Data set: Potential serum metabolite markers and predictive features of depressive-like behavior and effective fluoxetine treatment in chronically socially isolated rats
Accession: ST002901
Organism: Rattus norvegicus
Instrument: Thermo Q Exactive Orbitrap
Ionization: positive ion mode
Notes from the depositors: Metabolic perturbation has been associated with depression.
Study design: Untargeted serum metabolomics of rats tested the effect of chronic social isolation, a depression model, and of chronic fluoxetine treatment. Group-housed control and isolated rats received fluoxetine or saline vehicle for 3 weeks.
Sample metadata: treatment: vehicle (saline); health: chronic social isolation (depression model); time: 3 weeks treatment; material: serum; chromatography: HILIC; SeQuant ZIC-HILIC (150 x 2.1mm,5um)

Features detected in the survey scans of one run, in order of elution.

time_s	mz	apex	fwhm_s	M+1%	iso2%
69	153.065	2.7e5	11	-	-
69	167.117	2.0e5	11	-	-
69	162.023	1.8e5	24	-	-
69	137.071	1.5e5	14	-	-
69	187.030	1.3e5	24	-	-
69	108.080	7.6e4	21	-	-
73	386.135	8.8e5	17	-	-
73	88.039	4.6e5	44	-	-
73	301.215	4.3e5	14	-	-
73	216.101	3.1e5	14	-	-
73	388.132	2.6e5	17	19	-
73	150.091	2.0e5	14	-	-
76	183.101	1.2e6	21	-	-
76	236.083	7.7e5	11	-	-
76	251.084	7.2e5	14	-	-
76	224.037	3.8e5	11	-	-
76	151.086	3.0e5	14	-	-
76	111.055	2.5e5	14	-	-
76	158.096	1.2e5	14	-	-
76	130.061	9.5e4	17	-	-
80	238.062	6.3e5	14	13	32
80	165.102	3.6e5	14	-	-
80	335.220	2.7e5	17	-	-
80	155.070	2.3e5	14	-	-
80	184.075	2.2e5	28	-	-
80	228.159	1.5e5	14	-	-
80	178.086	1.3e5	21	-	-
80	155.117	1.1e5	17	-	-
80	333.205	1.0e5	30	-	-
83	163.030	1.3e6	14	-	-
83	142.077	1.2e6	14	-	-
83	207.038	1.2e6	14	21	-
83	179.025	1.1e6	14	-	-
83	179.043	1.0e6	14	-	-
83	141.070	8.2e5	14	-	-
83	128.062	5.9e5	14	-	-
83	166.086	4.6e5	14	-	-
83	241.076	4.3e5	17	-	-
83	165.028	3.7e5	24	-	-
83	181.041	3.6e5	24	-	-
83	168.080	3.5e5	17	-	-
83	181.022	3.4e5	24	-	-
83	115.054	3.4e5	14	-	-
83	195.057	3.1e5	17	-	-
83	60.019	2.9e5	17	-	-
83	120.081	2.6e5	16	-	-
83	200.128	2.6e5	20	-	-
83	166.041	2.6e5	14	-	-
83	193.041	2.6e5	24	-	-
83	208.096	2.4e5	14	-	-
83	129.102	2.1e5	14	-	-
83	242.062	2.0e5	17	-	-
83	169.076	2.0e5	10	-	-
83	182.096	1.8e5	24	-	-
83	268.190	1.8e5	28	-	-
83	341.210	1.7e5	14	-	-
83	242.065	1.4e5	33	-	-
83	214.143	1.3e5	17	-	-
83	183.038	1.1e5	37	-	-
83	60.518	1.0e5	17	-	-
83	202.143	1.0e5	14	-	-
83	267.170	9.0e4	14	-	-
83	296.185	8.8e4	17	-	-
83	146.072	6.8e4	21	-	-
83	133.105	3.3e4	24	-	-
87	265.063	8.6e5	10	-	-
87	151.096	7.3e5	16	-	-
87	184.096	4.9e5	13	-	-
87	168.123	4.7e5	10	-	-
87	251.184	1.1e5	20	-	-
87	147.983	3.0e4	24	-	-
90	239.148	1.1e6	16	-	-
90	256.175	5.5e5	10	-	-
90	351.215	3.2e5	20	-	-
90	209.101	2.4e5	13	-	-
90	226.143	2.4e5	13	-	-
90	83.040	4.8e4	47	-	-
93	89.071	1.6e6	13	-	-
93	344.227	1.5e6	16	-	-
93	130.065	1.5e6	13	-	-
93	124.039	1.3e6	10	-	-
93	119.060	1.2e6	13	-	-
93	60.045	8.9e5	20	-	-
93	158.081	7.2e5	13	-	-
93	300.200	6.5e5	20	-	-
93	120.044	5.8e5	20	-	-
93	112.075	5.7e5	13	-	-
93	209.091	5.5e5	13	-	-
93	152.070	5.4e5	13	-	-
93	172.096	5.2e5	13	-	-
93	125.071	5.1e5	10	-	-
93	186.112	4.4e5	20	-	-
93	201.102	3.7e5	16	-	-
93	124.075	3.6e5	13	-	-
93	220.096	3.2e5	20	-	-
93	130.050	3.1e5	16	-	-
93	188.091	3.0e5	10	-	-
93	251.138	2.8e5	16	-	-
93	181.097	2.6e5	13	-	-
93	155.081	2.6e5	13	-	-
93	137.071	2.5e5	13	-	-
93	299.138	2.5e5	19	-	-
93	183.112	2.5e5	20	-	-
93	198.112	2.4e5	13	-	-
93	144.102	2.3e5	13	-	-
93	80.049	2.1e5	13	-	-
93	199.107	2.0e5	13	-	-
93	148.075	2.0e5	13	-	-
93	211.107	1.9e5	13	-	-
93	367.335	1.9e5	23	-	-
93	212.128	1.8e5	20	-	-
93	143.081	1.8e5	37	-	-
93	128.070	1.6e5	20	-	-
93	140.070	1.6e5	13	-	-
93	79.041	1.6e5	13	-	-
93	170.081	1.5e5	16	-	-
93	227.138	1.5e5	13	-	-
93	176.037	1.4e5	23	-	-
93	125.096	1.4e5	10	-	-
93	255.112	1.4e5	23	-	-
93	142.086	1.4e5	13	-	-
93	205.097	1.3e5	20	-	-
93	244.117	1.0e5	13	-	-
93	260.149	9.7e4	20	-	-
93	206.080	9.7e4	16	-	-
93	144.065	9.3e4	20	-	-
93	214.107	9.3e4	20	-	-
93	182.081	9.0e4	16	-	-
93	70.065	8.5e4	33	-	-
93	216.123	6.4e4	20	-	-
93	331.189	6.1e4	30	-	-
93	246.133	5.5e4	26	-	-
93	384.346	5.3e4	47	-	-
93	368.424	5.1e4	26	-	-
93	81.047	4.8e4	27	-	-
93	137.059	4.8e4	16	-	-
93	286.163	4.7e4	20	-	-
96	132.065	1.2e6	10	-	-
96	160.075	1.0e6	13	-	-
96	208.133	9.2e5	13	15	-
96	169.097	7.8e5	13	-	-
96	388.253	7.8e5	10	-	-
96	179.025	5.8e5	19	-	-
96	297.144	5.6e5	16	-	-
96	213.123	4.3e5	13	-	-
96	141.066	3.5e5	13	-	-
96	61.040	3.2e5	75	-	-
96	151.086	3.0e5	20	-	-
96	84.081	2.7e5	124	-	-
96	188.070	2.3e5	10	-	-
96	301.117	1.8e5	16	-	-
96	225.123	1.7e5	13	-	-
96	110.060	1.5e5	13	-	-
96	76.039	1.5e5	13	-	-
96	129.065	1.4e5	16	-	-
96	237.123	1.0e5	23	-	-
96	391.209	7.3e4	20	-	-
96	93.045	5.8e4	20	-	-
96	141.113	4.5e4	20	-	-
96	182.009	2.7e4	26	-	-
100	177.046	1.6e6	19	-	-
100	281.058	8.3e5	10	-	-
100	179.043	4.9e5	19	-	-
100	104.070	4.4e5	13	-	-
100	222.067	3.2e5	16	-	-
100	128.107	2.5e5	13	-	-
100	152.107	2.1e5	13	-	-
100	189.094	1.7e5	10	-	-
100	60.019	1.7e5	19	-	-
100	161.071	1.6e5	20	-	-
100	151.075	9.1e4	13	-	-
100	243.073	7.4e4	20	-	-
100	489.796	3.5e4	20	-	-
103	239.138	1.5e6	13	-	-
103	177.102	8.4e5	16	-	-
103	195.112	4.9e5	13	-	-
103	134.096	3.7e5	26	-	-
103	135.091	2.2e5	13	-	-
103	283.128	1.9e5	10	-	-
106	108.044	5.0e5	13	-	-
106	184.096	4.0e5	13	-	-
106	432.279	3.5e5	13	-	-
106	171.112	2.0e5	23	-	-
106	149.107	1.2e5	20	-	-
106	102.066	1.1e5	95	-	-
110	104.107	8.4e5	39	-	-
110	205.133	8.2e5	13	-	-
110	146.980	7.8e5	67	-	-
110	269.094	4.8e5	16	-	-
110	178.089	2.7e5	10	-	-
110	160.096	1.7e5	26	-	-
110	133.076	1.5e5	10	-	-
110	210.148	1.2e5	26	-	-
110	83.069	9.4e4	39	-	-
110	83.044	3.2e4	29	-	-
113	468.224	8.3e5	13	-	-
113	245.148	6.3e5	10	-	-
113	219.112	3.3e5	13	-	-
113	476.305	3.2e5	13	-	-
113	501.349	1.3e5	13	-	-
